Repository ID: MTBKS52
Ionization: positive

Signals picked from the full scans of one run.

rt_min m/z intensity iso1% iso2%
5.63 112.020 1.9e1 - -
5.65 186.957 3.5e1 - -
5.66 509.107 2.6e1 - -
5.67 419.125 6.8e1 - -
5.67 177.053 1.5e1 - -
5.67 283.141 3.5e1 - -
5.67 787.140 1.9e1 - -
5.70 141.961 3.4e1 - -
5.70 739.134 2.1e1 - -
5.70 744.190 1.9e1 - -
5.72 671.149 3.1e1 - -
5.73 171.997 1.7e1 - -
5.73 111.990 1.6e1 - -
5.73 182.982 1.6e1 - -
5.75 130.968 4.6e1 - -
5.76 655.124 5.9e1 - -
5.76 130.972 4.9e1 - -
5.77 213.148 8.0e1 - -
5.77 456.214 3.3e1 - -
5.78 1429.002 7.5e1 - -
5.78 925.293 5.9e1 - -
5.78 158.006 3.1e1 - -
5.78 987.142 2.6e1 - -
5.78 1057.658 1.8e1 - -
5.79 1216.984 2.6e1 - -
5.80 873.779 5.0e1 - -
5.80 1429.585 4.0e1 - -
5.81 111.986 2.0e1 - -
5.81 986.889 1.6e1 - -
5.82 1312.992 2.3e1 - -
5.83 177.054 1.7e1 - -
5.83 719.166 5.8e1 - -
5.86 141.964 4.0e1 - -
5.87 113.968 7.3e1 - -
5.88 493.114 3.1e1 - -
5.89 171.146 1.7e1 - -
5.90 139.041 7.8e1 - -
5.90 121.033 4.0e1 - -
5.91 1209.416 4.2e1 - -
5.91 831.153 3.8e1 - -
5.92 689.165 6.5e1 50 -
5.93 358.126 3.3e1 - -
5.93 1464.322 1.7e1 - -
5.94 527.129 5.2e1 - -
5.94 833.158 1.7e1 - -
5.95 367.086 6.2e1 - -
5.97 130.970 6.7e1 - -
5.97 130.011 2.5e1 - -
5.98 685.121 6.2e1 - -
5.99 141.959 4.1e1 - -
6.00 128.955 4.9e1 - -
6.00 741.146 1.6e1 - -
6.00 158.001 3.8e1 - -
6.00 154.989 2.0e1 - -
6.00 111.992 1.6e1 - -
6.00 169.978 1.5e1 - -
6.02 112.017 2.4e1 - -
6.03 422.212 4.7e1 - -
6.05 469.084 7.9e1 - -
6.05 599.088 4.1e1 - -
6.05 776.136 4.5e1 - -
6.08 186.952 3.6e1 - -
6.08 112.021 2.0e1 - -
6.09 527.119 6.3e1 - -
6.09 353.075 4.8e1 - -
6.10 331.074 6.6e1 - -
6.10 761.131 6.0e1 - -
6.10 822.258 2.0e1 - -
6.11 711.139 3.5e1 - -
6.11 829.231 4.6e1 - -
6.11 393.055 1.7e1 - -
6.12 158.005 3.5e1 - -
6.13 777.157 1.8e1 - -
6.14 1702.324 1.9e1 - -
6.14 111.985 1.8e1 - -
6.16 669.132 5.0e1 - -
6.16 797.217 2.1e1 - -
6.16 102.019 1.8e1 - -
6.17 186.957 3.2e1 - -
6.19 186.953 3.3e1 - -
6.20 111.989 1.8e1 - -
6.21 112.021 2.7e1 - -
6.22 128.957 5.2e1 - -
6.22 478.125 3.9e1 - -
6.22 447.201 3.0e1 - -
6.22 796.218 2.7e1 - -
6.23 342.296 4.1e1 - -
6.23 801.172 3.4e1 - -
6.23 115.078 2.1e1 - -
6.23 177.059 1.7e1 - -
6.25 169.976 1.7e1 - -
6.26 1048.214 1.6e1 - -
6.26 493.096 1.5e1 - -
6.27 141.966 4.3e1 - -
6.27 158.002 3.4e1 - -
6.28 509.116 6.5e1 - -
6.28 112.020 3.1e1 - -
6.28 711.148 3.1e1 - -
6.29 509.105 7.1e1 - -
6.29 331.074 6.7e1 - -
